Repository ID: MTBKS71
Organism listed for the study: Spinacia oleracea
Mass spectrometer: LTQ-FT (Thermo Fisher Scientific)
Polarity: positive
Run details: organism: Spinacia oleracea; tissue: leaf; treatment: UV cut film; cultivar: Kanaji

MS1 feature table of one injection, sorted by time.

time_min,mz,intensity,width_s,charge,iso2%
48.68,789.755,9.9e3,16,-,-
48.68,1104.617,9.9e3,39,-,-
48.68,1105.639,9.1e3,20,-,-
48.68,502.577,7.7e3,24,-,-
48.68,921.378,7.3e3,13,-,-
48.68,1382.034,7.2e3,18,-,-
48.68,1151.785,6.6e3,84,-,-
48.71,497.344,2.4e4,55,1,-
48.71,691.040,1.2e4,15,-,-
48.71,552.834,1.0e4,27,-,-
48.71,394.883,8.2e3,24,-,-
48.77,614.263,1.1e4,31,-,-
48.80,614.272,1.0e4,13,-,-
48.80,691.053,1.0e4,13,-,-
48.80,552.847,7.8e3,9,-,-
48.83,614.282,8.5e3,9,-,-
48.83,789.776,8.4e3,15,-,-
48.92,236.184,1.7e4,19,-,-
48.92,350.117,1.5e4,91,-,-
48.92,394.891,7.3e3,17,-,-
48.98,552.809,6.6e3,32,-,-
49.01,614.229,7.8e3,17,-,-
49.05,308.001,2.0e4,75,1,85
49.05,541.282,1.3e4,47,-,-
49.05,311.995,7.7e3,18,-,-
49.08,394.888,7.0e3,9,-,-
49.11,1083.689,1.1e4,244,-,-
49.11,552.847,1.0e4,15,-,-
49.11,502.586,7.6e3,13,-,-
49.11,409.274,7.3e3,13,-,-
49.14,789.731,1.0e4,55,-,-
49.14,1381.997,7.2e3,19,-,-
49.17,425.251,8.0e3,44,-,-
49.20,614.247,1.2e4,28,-,-
49.26,552.821,1.0e4,13,-,-
49.26,502.566,7.6e3,15,-,-
49.36,502.574,8.1e3,12,-,-
49.36,1066.237,8.1e3,17,3,-
49.36,1084.693,7.7e3,120,1,-
49.36,425.260,7.5e3,15,-,-
